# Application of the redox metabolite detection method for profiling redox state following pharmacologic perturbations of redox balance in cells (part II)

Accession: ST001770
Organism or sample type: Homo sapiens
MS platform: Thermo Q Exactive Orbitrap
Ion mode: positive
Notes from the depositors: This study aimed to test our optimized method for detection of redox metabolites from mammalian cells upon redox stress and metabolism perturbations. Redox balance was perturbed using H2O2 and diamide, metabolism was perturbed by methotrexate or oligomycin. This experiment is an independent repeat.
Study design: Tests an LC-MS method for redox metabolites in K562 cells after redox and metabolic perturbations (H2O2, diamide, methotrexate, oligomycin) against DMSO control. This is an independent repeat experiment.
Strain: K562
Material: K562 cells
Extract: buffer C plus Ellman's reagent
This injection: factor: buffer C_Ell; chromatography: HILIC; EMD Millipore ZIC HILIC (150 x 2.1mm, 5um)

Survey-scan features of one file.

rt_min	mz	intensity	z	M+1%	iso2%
1.84	237.184	3.3e5	-	-	-
1.88	544.339	9.5e5	-	-	-
1.88	438.296	8.7e5	-	-	-
1.88	209.153	7.4e5	-	-	-
1.88	113.107	6.8e5	-	-	-
1.88	728.554	5.8e5	-	-	-
1.88	480.307	5.5e5	-	-	-
1.88	510.354	5.4e5	-	-	-
1.88	339.263	5.3e5	-	-	-
1.88	546.354	5.2e5	-	-	-
1.88	284.196	5.1e5	-	-	-
1.88	158.154	5.0e5	-	-	-
1.88	843.661	4.3e5	-	-	-
1.88	308.206	1.7e5	-	-	-
1.92	330.335	6.3e5	-	-	-
1.92	163.075	6.0e5	-	-	-
1.92	508.375	5.7e5	-	-	-
1.92	273.253	5.5e5	-	-	-
1.92	643.223	5.4e5	-	-	-
1.92	520.336	5.1e5	-	-	-
1.92	454.292	5.1e5	-	-	-
1.92	549.976	4.8e5	-	-	-
1.92	399.357	4.0e5	-	-	-
1.92	358.367	3.2e5	-	-	-
1.92	130.050	2.6e5	-	-	-
1.95	371.325	9.4e5	-	-	-
1.95	113.059	9.4e5	-	-	-
1.95	480.343	6.5e5	-	-	-
1.95	251.184	6.1e5	-	-	-
1.95	787.661	5.7e5	-	-	-
1.95	464.281	4.7e5	-	-	-
1.95	331.001	2.8e5	-	-	-
1.95	302.304	2.6e5	-	-	-
1.95	518.320	2.6e5	-	-	-
1.99	669.203	9.5e5	1	45	-
1.99	300.289	5.4e5	-	-	-
1.99	95.040	5.2e5	-	-	-
1.99	167.154	4.8e5	-	-	-
1.99	380.361	3.9e5	-	-	-
1.99	564.357	3.8e5	-	-	-
2.02	438.168	7.9e5	-	-	-
2.02	91.053	7.8e5	-	-	-
2.02	476.305	7.4e5	-	-	-
2.02	494.140	6.7e5	-	-	-
2.02	116.033	6.1e5	-	-	-
2.02	468.307	6.1e5	-	-	-
2.02	483.362	4.8e5	-	-	-
2.02	83.775	4.8e5	-	-	-
2.02	217.063	4.7e5	-	-	-
2.02	163.132	4.5e5	-	-	-
2.02	161.039	4.3e5	-	-	-
2.02	393.157	4.3e5	-	-	-
2.02	87.623	3.4e5	-	-	-
2.02	220.133	2.9e5	-	-	-
2.02	751.542	2.5e5	-	-	-
2.06	230.247	6.3e5	-	-	-
2.06	450.320	5.6e5	-	-	-
2.06	120.080	5.5e5	-	-	-
2.06	347.035	4.3e5	-	-	-
2.06	657.232	2.5e5	-	-	-
2.06	360.361	2.4e5	-	-	-
2.06	817.644	2.4e5	-	-	-
2.06	308.169	2.3e5	-	-	-
2.06	717.524	2.2e5	-	-	-
2.06	298.273	2.0e5	-	-	-
2.09	226.179	7.9e5	-	-	-
2.09	244.190	6.2e5	-	-	-
2.09	432.310	5.3e5	-	-	-
2.09	274.273	4.6e5	-	-	-
2.09	433.330	3.0e5	-	-	-
2.09	838.589	2.5e5	-	-	-
2.13	721.554	2.9e5	-	-	-
2.13	459.067	2.8e5	-	-	-
2.13	302.304	2.2e5	-	-	-
2.13	664.525	2.0e5	-	-	-
2.13	83.060	1.8e5	-	-	-
2.16	315.263	8.9e5	-	-	-
2.16	164.074	4.6e5	-	-	-
2.16	865.619	4.5e5	-	-	-
2.16	801.618	2.3e5	-	-	-
2.16	749.526	2.0e5	-	-	-
2.16	786.673	1.4e5	-	-	-
2.16	87.735	1.2e5	-	-	-
2.20	219.112	6.2e5	-	-	-
2.20	516.008	3.8e5	-	-	-
2.20	125.090	3.7e5	-	-	-
2.20	335.198	3.5e5	-	-	-
2.20	536.165	2.3e5	-	-	-
2.20	142.122	2.2e5	-	-	-
2.20	380.255	2.0e5	-	-	-
2.20	676.545	2.0e5	-	-	-
2.20	465.375	1.6e5	-	-	-
2.20	238.227	1.2e5	-	-	-
2.20	241.154	1.1e5	-	-	-
2.24	192.159	8.6e5	-	-	-
2.24	196.096	8.1e5	-	-	-
2.24	284.206	7.5e5	-	-	-
2.24	222.031	7.4e5	-	-	-
2.24	256.175	7.3e5	-	-	-
2.24	287.232	6.4e5	-	-	-
2.24	202.086	5.0e5	-	-	-
2.24	396.158	2.7e5	-	-	-
2.24	538.519	1.5e5	-	-	-
2.24	419.228	1.4e5	-	-	-
2.24	440.266	1.1e5	-	-	-
2.24	172.152	9.5e4	-	-	-
2.27	184.060	9.0e5	1	9	-
2.27	601.268	7.0e5	-	-	-
2.27	454.109	5.6e5	-	-	-
2.27	238.107	2.1e5	-	-	-
2.27	194.084	2.1e5	-	-	-
2.27	743.575	1.8e5	-	-	-
2.27	115.123	1.2e5	-	-	-
2.27	692.520	1.2e5	-	-	-
2.27	312.227	1.1e5	-	-	-
2.27	186.112	1.0e5	-	-	-
2.27	740.554	9.8e4	-	-	-
2.27	308.206	8.3e4	-	-	-
2.27	678.537	7.9e4	-	-	-
2.31	274.200	1.4e5	-	-	-
2.31	862.627	1.2e5	-	-	-
2.31	183.149	1.0e5	-	-	-
2.34	145.170	2.1e5	-	-	-
2.34	198.127	1.3e5	-	-	-
2.34	81.618	1.0e5	-	-	-
2.34	401.340	6.7e4	-	-	-
2.38	240.180	8.5e5	-	-	-
2.38	204.123	3.3e5	-	-	-
2.38	212.149	2.9e5	-	-	-
2.38	296.134	2.1e5	-	-	-
2.38	177.112	1.6e5	-	-	-
2.38	211.180	1.5e5	-	-	-
2.38	824.553	1.3e5	-	-	-
2.38	132.102	1.0e5	-	-	-
2.38	793.556	1.0e5	-	-	-
2.42	114.091	9.9e5	-	-	-
2.42	139.123	6.3e5	-	-	-
2.42	798.537	3.2e5	1	46	-
2.42	184.180	2.5e5	-	-	-
2.42	420.317	2.0e5	-	-	-
2.42	75.093	1.7e5	-	-	-
2.42	141.138	1.7e5	-	-	-
2.42	725.556	1.6e5	-	-	-
2.42	227.175	1.5e5	-	-	-
2.42	333.333	1.5e5	-	-	-
2.42	87.623	1.4e5	-	-	-
2.42	144.048	1.3e5	-	-	-
2.42	82.955	1.3e5	-	-	-
2.42	776.576	1.0e5	-	-	-
2.42	251.185	1.0e5	-	-	-
2.42	369.350	8.6e4	-	-	-
2.42	415.210	7.1e4	-	-	-
2.45	152.047	5.3e5	-	-	-
2.45	267.144	2.5e5	-	-	-
2.45	178.086	1.4e5	-	-	-
2.45	172.071	1.3e5	-	-	-
2.45	143.154	1.2e5	-	-	-
2.45	529.356	1.2e5	-	-	-
2.45	179.106	1.1e5	-	-	-
2.45	664.460	1.1e5	-	-	-
2.45	465.376	1.1e5	-	-	-
2.45	610.182	1.1e5	-	-	-
2.45	142.122	9.7e4	-	-	-
2.45	119.089	9.4e4	-	-	-
2.45	147.091	9.3e4	-	-	-
2.45	717.523	8.6e4	-	-	-
2.45	152.128	7.1e4	-	-	-
2.49	127.039	7.2e5	-	-	-
2.49	197.080	3.9e5	-	-	-
2.49	158.117	2.5e5	-	-	-
2.49	182.165	9.0e4	-	-	-
2.52	181.026	2.3e5	-	-	-
2.52	402.357	1.6e5	-	-	-
2.52	123.055	9.8e4	-	-	-
2.52	795.569	9.6e4	-	-	-
2.52	172.096	8.7e4	-	-	-
2.52	208.096	8.1e4	-	-	-
2.52	209.153	7.4e4	-	-	-
2.56	103.131	1.2e5	-	-	-
2.56	449.365	6.3e4	-	-	-
2.60	138.066	8.5e4	-	-	-
2.60	261.242	6.7e4	-	-	-
2.63	123.091	1.5e5	-	-	-
2.63	568.991	1.5e5	-	-	-
2.63	188.128	1.1e5	-	-	-
2.67	515.168	4.5e5	-	-	-
2.67	196.154	4.4e5	-	-	-
2.67	89.059	3.3e5	-	-	-
2.67	125.071	2.7e5	-	-	-
2.67	331.001	2.7e5	-	-	-
2.67	212.212	1.4e5	-	-	-
2.67	100.075	1.2e5	-	-	-
2.67	432.039	1.0e5	-	-	-
2.67	455.112	9.3e4	-	-	-
2.67	133.086	8.7e4	-	-	-
2.67	358.294	7.7e4	-	-	-
2.67	796.578	7.0e4	-	-	-
2.70	260.185	5.3e5	1	21	-
2.70	158.154	3.2e5	-	-	-
2.70	76.039	1.5e5	-	-	-
2.70	91.054	1.5e5	-	-	-
2.70	222.079	1.4e5	-	-	-
2.70	74.060	1.3e5	-	-	-
2.70	132.102	1.1e5	-	-	-
2.70	219.195	8.5e4	-	-	-
2.74	431.035	4.9e5	-	-	-
2.74	138.102	4.0e5	-	-	-
2.74	206.138	2.5e5	-	-	-
2.74	509.183	1.5e5	-	-	-
2.74	516.172	1.4e5	-	-	-
2.74	532.438	1.2e5	-	-	-
2.74	820.619	9.4e4	-	-	-
2.74	474.378	7.8e4	-	-	-
2.74	684.200	6.5e4	-	-	-
2.74	242.284	6.4e4	-	-	-
2.78	296.098	7.6e5	-	-	-
2.78	298.078	2.5e5	-	-	-
2.78	211.107	2.5e5	-	-	-
2.78	280.174	1.3e5	-	-	-
2.78	238.227	1.2e5	-	-	-
2.78	125.000	8.0e4	-	-	-
2.78	120.055	7.1e4	-	-	-
2.78	730.571	6.8e4	-	-	-
2.78	708.510	6.5e4	-	-	-
2.81	175.119	2.7e5	-	-	-
2.81	169.097	1.7e5	-	-	-
2.81	74.094	1.7e5	-	-	-
2.81	244.190	1.7e5	-	-	-
2.81	86.060	1.6e5	-	-	-
2.81	217.107	1.2e5	-	-	-
2.81	477.151	9.1e4	-	-	-
2.81	740.520	8.9e4	-	-	-
2.81	181.108	8.9e4	-	-	-
2.81	74.079	7.2e4	-	-	-
2.81	125.036	7.0e4	-	-	-
2.81	415.210	6.6e4	-	-	-
2.85	332.181	1.4e5	-	-	-
2.85	476.393	1.3e5	-	-	-
2.85	128.953	1.0e5	-	-	-
2.85	344.227	8.1e4	-	-	-
2.85	482.404	7.2e4	-	-	-
2.88	332.330	6.1e5	-	-	-
2.88	448.362	3.2e5	-	-	-
2.88	185.164	3.1e5	-	-	-
2.88	304.299	3.0e5	-	-	-
2.88	129.138	2.1e5	-	-	-
2.88	340.267	2.0e5	-	-	-
2.88	314.180	2.0e5	-	-	-
2.88	154.044	1.9e5	-	-	-
2.88	619.161	1.7e5	-	-	-
2.88	158.165	1.4e5	-	-	-
2.88	137.071	1.2e5	-	-	-
2.88	312.227	1.2e5	-	-	-
2.88	488.357	1.1e5	-	-	-
2.88	438.378	1.1e5	-	-	-
2.88	459.414	9.6e4	-	-	-
2.88	139.050	7.8e4	-	-	-
2.88	843.662	7.6e4	-	-	-
2.88	126.055	6.7e4	-	-	-
2.88	492.453	5.8e4	-	-	-
2.92	178.122	3.6e5	-	-	-
2.92	244.263	2.3e5	-	-	-
2.92	372.065	1.5e5	-	-	-
2.92	183.078	1.4e5	-	-	-
2.92	212.055	1.1e5	-	-	-
2.92	183.149	1.1e5	-	-	-
2.92	265.117	9.1e4	-	-	-
2.92	172.152	9.0e4	-	-	-
2.92	118.065	7.9e4	-	-	-
2.92	570.456	5.2e4	-	-	-
2.96	155.081	9.1e5	-	-	-
2.96	268.959	6.7e5	-	-	-
2.96	192.069	4.0e5	-	-	-
2.96	144.065	3.1e5	-	-	-
2.96	402.176	2.2e5	-	-	-
2.96	224.029	1.9e5	-	-	-
2.96	219.174	1.4e5	-	-	-
2.96	308.952	1.3e5	-	-	-
2.96	480.047	1.2e5	-	-	-
2.96	179.106	1.1e5	-	-	-
2.96	465.376	1.0e5	-	-	-
2.96	212.143	7.0e4	-	-	-
2.99	339.263	9.9e5	-	-	-
2.99	180.065	7.1e5	-	-	-
2.99	174.055	6.7e5	-	-	-
2.99	234.076	5.8e5	-	-	-
2.99	79.040	3.5e5	-	-	-
2.99	159.031	3.4e5	-	-	-
2.99	105.033	3.2e5	-	-	-
2.99	79.002	3.2e5	-	-	-
2.99	275.105	2.7e5	-	-	-
2.99	272.185	2.3e5	-	-	-
2.99	131.162	2.2e5	-	-	-
2.99	339.344	1.9e5	-	-	-
2.99	330.165	1.8e5	-	-	-
2.99	72.081	1.7e5	-	-	-
2.99	632.170	1.6e5	1	58	-
2.99	150.058	1.3e5	-	-	-
2.99	173.201	1.3e5	-	-	-
2.99	235.169	1.3e5	-	-	-
2.99	284.933	1.2e5	-	-	-
2.99	208.169	1.1e5	-	-	-
2.99	215.139	1.0e5	-	-	-
2.99	127.050	1.0e5	-	-	-
2.99	447.119	9.8e4	-	-	-
2.99	322.175	9.7e4	-	-	-
2.99	769.553	9.0e4	-	-	-
2.99	289.248	8.2e4	-	-	-
2.99	120.055	7.3e4	-	-	-
2.99	74.079	6.5e4	-	-	-
3.03	129.075	8.1e5	-	-	-
3.03	190.049	6.0e5	-	-	-
3.03	124.052	3.8e5	-	-	-
3.03	431.383	3.2e5	1	41	-
3.03	428.274	2.7e5	-	-	-
3.03	114.066	2.6e5	-	-	-
3.03	250.050	2.1e5	-	-	-
3.03	514.930	1.8e5	-	-	-
3.03	374.062	1.8e5	-	-	-
3.03	277.117	1.8e5	-	-	-
3.03	358.232	1.6e5	-	-	-
3.03	560.469	1.6e5	-	-	-
3.03	371.100	1.5e5	-	-	-
3.03	136.021	1.4e5	-	-	-
3.03	490.109	1.3e5	-	-	-
3.03	248.077	1.3e5	-	-	-
3.03	474.378	1.2e5	-	-	-
3.03	171.185	1.2e5	-	-	-
3.03	182.165	1.1e5	-	-	-
3.03	620.435	1.1e5	-	-	-
3.03	447.346	9.4e4	-	-	-
3.03	203.139	9.0e4	-	-	-
3.03	117.091	7.9e4	-	-	-
3.03	203.183	7.5e4	-	-	-
3.03	496.339	7.2e4	-	-	-
3.03	308.206	5.8e4	-	-	-
3.06	263.095	7.5e5	1	14	-
3.06	252.108	3.5e5	-	-	-
3.06	247.167	1.8e5	-	-	-
3.06	100.112	1.5e5	-	-	-
3.06	812.669	1.3e5	-	-	-
3.06	166.086	1.3e5	-	-	-
3.06	292.165	1.2e5	-	-	-
3.06	251.185	1.1e5	-	-	-
3.06	253.127	1.1e5	-	-	-
3.06	85.028	1.1e5	-	-	-
3.06	444.331	1.0e5	-	-	-
3.06	459.415	9.4e4	-	-	-
3.10	179.103	2.0e5	-	-	-
3.10	247.107	1.3e5	-	-	-
3.10	149.013	9.9e4	-	-	-
3.10	383.399	8.7e4	-	-	-
3.10	86.060	8.5e4	-	-	-
3.14	170.092	3.7e5	-	-	-
3.14	412.153	1.4e5	-	-	-
3.14	367.095	1.3e5	-	-	-
3.14	83.060	1.3e5	-	-	-
3.14	304.084	1.2e5	-	-	-
3.14	268.174	1.1e5	-	-	-
3.14	186.008	1.0e5	-	-	-
3.14	121.966	1.0e5	-	-	-
3.14	105.954	8.0e4	-	-	-
3.14	195.101	7.9e4	-	-	-
3.14	125.036	7.8e4	-	-	-
3.14	750.539	6.1e4	-	-	-
3.14	235.080	5.9e4	-	-	-
3.17	399.026	3.4e5	1	23	-
3.17	377.044	2.6e5	-	-	-
3.17	400.120	2.5e5	-	-	-
3.17	194.084	2.5e5	-	-	-
3.17	250.093	1.7e5	-	-	-
3.17	97.076	1.6e5	-	-	-
3.17	103.955	1.6e5	-	-	-
3.17	785.650	1.1e5	-	-	-
3.17	158.096	1.0e5	-	-	-
3.17	111.091	9.0e4	-	-	-
3.17	183.149	8.3e4	-	-	-
3.17	428.152	6.6e4	-	-	-
3.17	172.133	5.2e4	-	-	-
3.17	194.140	5.2e4	-	-	-
3.21	141.066	1.7e5	-	-	-
3.21	161.092	1.1e5	-	-	-
3.21	291.126	1.1e5	-	-	-
3.21	836.958	8.0e4	-	-	-
3.21	140.082	6.9e4	-	-	-
3.21	207.174	6.1e4	-	-	-
3.24	272.112	2.2e5	-	-	-
3.24	191.164	1.7e5	-	-	-
3.24	126.066	1.4e5	-	-	-
3.24	205.086	1.1e5	-	-	-
3.24	481.941	7.4e4	-	-	-
3.24	290.195	6.8e4	-	-	-
3.28	482.904	7.7e5	-	-	-
3.28	290.122	6.7e5	-	-	-
3.28	244.154	2.6e5	-	-	-
3.28	504.886	2.4e5	-	-	-
3.28	484.900	1.4e5	-	-	-
3.28	197.103	1.1e5	-	-	-
3.28	123.040	8.8e4	-	-	-
3.28	325.142	7.2e4	-	-	-
